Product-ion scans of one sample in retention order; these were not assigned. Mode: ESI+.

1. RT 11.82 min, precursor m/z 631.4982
181.9507	16
184.8927	14
277.1467	12
286.1612	15
291.2309	12
309.1775	16
360.0504	12
368.0649	14
390.2976	12
403.1099	13
474.3124	59
475.3145	36
475.3834	17
530.3781	100
531.3874	31
568.0210	13
585.5613	14
586.4399	70
587.4371	46
628.7604	18
629.2715	12
629.7642	18

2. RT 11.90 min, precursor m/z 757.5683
157.0982	7
176.0656	7
184.0744	6
212.0159	7
216.9252	12
226.9528	15
241.0628	6
253.8708	6
269.9876	8
353.9377	6
356.2115	6
367.3275	7
413.2028	6
429.0980	6
431.2544	7
444.2265	6
556.7560	8
625.0172	6
645.4383	7
734.5492	7
754.5446	7
757.5643	100

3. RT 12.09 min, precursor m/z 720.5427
90.9853	16
106.0713	17
163.0874	18
193.0776	17
216.9198	20
218.9088	18
226.8683	19
226.9527	19
232.1445	17
239.2370	18
282.2832	20
312.0412	17
320.1152	17
569.9031	19
574.4062	17
577.5184	66
578.5225	78
578.5806	30
579.5125	21
608.4160	21
718.5999	16
720.5427	100

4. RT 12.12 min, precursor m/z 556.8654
120.0098	56
143.0200	67
149.0300	64
158.0269	80
161.0223	66
181.9477	60
186.1955	56
206.8955	66
216.9218	99
226.9515	100
302.9725	65
354.0510	55
355.0692	60
357.1512	70
479.5584	71
490.2086	54
494.4721	69
499.9661	56
519.2623	54
554.2699	64
554.3822	57
554.8497	54

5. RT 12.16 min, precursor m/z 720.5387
117.0898	15
132.1009	19
166.1629	18
175.1281	20
197.0756	16
223.1313	17
243.0517	15
266.2509	14
278.1372	18
287.1866	16
312.9663	15
313.2693	19
418.2673	15
496.2843	34
511.2648	15
525.3624	14
548.3885	21
575.1000	14
577.5156	92
578.5237	35
604.4014	15
720.5384	100

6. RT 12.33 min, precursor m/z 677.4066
90.9778	14
123.1201	20
175.0350	14
226.9507	14
295.9928	13
324.1149	14
370.8810	13
401.2122	12
409.0145	14
413.0973	13
510.5524	12
522.8068	14
526.9787	14
551.3416	14
563.5571	17
629.5956	12
642.4348	14
642.9337	14
652.4348	13
662.9983	13
675.4588	14
677.4065	100

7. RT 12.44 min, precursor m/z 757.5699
47.9646	21
203.1353	28
221.0856	34
226.9521	29
229.1493	21
239.0918	53
281.0523	52
295.1047	26
299.0635	73
300.0656	29
300.0920	28
355.0677	61
359.0269	36
360.0322	27
367.9687	21
415.0405	30
416.0375	21
429.0896	40
429.2761	24
503.0991	36
646.4454	28
757.5696	100

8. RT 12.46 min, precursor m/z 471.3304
134.0207	12
135.0067	13
135.0201	17
150.1292	16
175.0377	16
186.9371	17
200.9488	10
216.9223	12
218.1508	12
266.0056	13
266.9825	11
271.1498	11
301.1833	14
339.1121	17
357.0880	12
371.2440	16
402.9864	10
405.2282	13
425.4512	13
469.3077	13
469.3679	10
471.3309	100

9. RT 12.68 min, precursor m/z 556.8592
87.0449	28
161.0220	28
171.0677	28
216.9251	100
218.9194	38
226.9506	81
260.9744	29
295.2950	26
329.1478	30
336.9370	28
365.0954	30
419.1387	30
421.2414	34
437.0004	31
493.2234	30
515.0125	27
543.4091	30
551.8339	28
553.3480	36
553.8484	28
554.3726	29
554.8360	27

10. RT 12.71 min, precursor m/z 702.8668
90.9755	13
106.0403	14
108.0931	19
121.1031	11
150.9310	13
158.9696	20
173.1197	13
226.9520	100
265.2528	13
354.1324	13
362.9348	18
366.9773	13
378.8080	12
405.9471	12
429.0406	13
430.9154	22
437.1700	12
459.9797	13
539.8365	17
556.8361	16
632.9997	13
681.4575	14

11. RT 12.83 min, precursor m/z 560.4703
82.9474	39
109.0981	58
162.0861	52
227.0300	51
359.2131	51
363.1687	44
389.2572	59
410.7367	49
411.2848	86
457.2755	51
469.3097	47
469.3399	44
471.2799	48
473.2888	47
493.8069	56
513.3705	38
515.3122	100
517.3527	50
522.3838	48
542.3120	40
557.4505	57
558.4453	54

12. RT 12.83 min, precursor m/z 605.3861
87.0487	26
109.1083	16
132.0372	14
176.0595	11
200.9598	13
213.1619	12
239.1014	19
305.0454	13
318.1903	15
401.2319	11
437.2253	16
532.4733	17
536.9276	17
537.3953	100
537.4667	17
538.3976	63
538.4631	19
538.4968	18
541.0027	12
563.3821	17
598.0715	20
603.4083	82

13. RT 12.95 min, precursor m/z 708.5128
190.1526	16
200.9532	20
218.9707	13
312.0364	13
350.1523	14
351.1586	14
383.0503	13
434.2903	22
438.1449	13
439.1975	24
495.2683	42
545.2795	13
551.3324	46
552.2881	14
552.3335	41
607.3917	100
608.3970	52
609.4031	14
663.4568	42
664.4584	30
705.5601	18
708.5056	19

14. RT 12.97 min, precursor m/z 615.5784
158.9603	14
166.9791	15
175.0452	16
175.9511	12
176.0658	24
216.9195	28
240.0921	16
286.8165	12
303.0138	15
313.0020	13
364.9662	12
413.2863	13
447.8003	14
481.1614	12
505.3586	12
508.8952	12
525.4135	13
611.9178	17
612.3932	14
613.3529	15
613.5121	22
615.5775	100

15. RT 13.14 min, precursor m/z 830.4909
104.8523	12
124.0872	19
148.0875	11
164.1167	11
165.1138	39
165.8914	12
166.0992	100
166.1301	22
167.1151	18
172.1455	13
173.0805	19
216.9273	19
226.9934	12
227.9528	14
420.8870	13
441.2279	12
760.4882	19
762.5052	89
763.5063	50
763.6792	13
764.5078	13
765.5130	12

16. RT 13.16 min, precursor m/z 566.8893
83.1031	10
90.9773	43
158.8904	15
158.9662	50
162.0494	13
184.8850	11
205.1237	14
210.7651	11
226.9517	100
239.1293	12
282.2865	10
284.8138	9
300.2935	15
310.3072	9
311.3162	11
327.1926	10
327.3401	10
362.9345	10
428.8402	12
430.9959	10
518.2935	11
564.5954	11

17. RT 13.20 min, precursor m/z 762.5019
90.9784	9
101.0966	5
124.9421	7
158.9657	5
158.9881	4
167.9543	5
167.9823	10
184.0728	16
200.9545	8
216.9216	18
226.9503	33
301.2100	4
352.8960	16
362.9273	9
415.2238	11
420.8879	8
441.2371	5
480.2470	12
481.2524	5
577.5182	5
760.4993	7
762.5054	100

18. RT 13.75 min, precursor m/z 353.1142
98.9790	17
100.9903	15
109.1043	16
112.9957	17
131.0014	100
149.0139	38
159.0281	16
161.9215	13
170.9975	18
182.9519	13
182.9949	16
190.9673	13
191.0140	15
202.9654	16
223.0517	14
224.9081	17
242.0800	15
246.9771	15
261.0772	13
264.9686	15
306.9404	17
316.8652	14

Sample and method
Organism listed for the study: Homo sapiens
Mass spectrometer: maXis
Preparation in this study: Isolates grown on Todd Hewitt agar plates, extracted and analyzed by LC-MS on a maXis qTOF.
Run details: medium: Todd Hewitt agar; material: clinical isolate from cystic fibrosis patient
Study: CF Strains Todd Hewitt Agar
MassIVE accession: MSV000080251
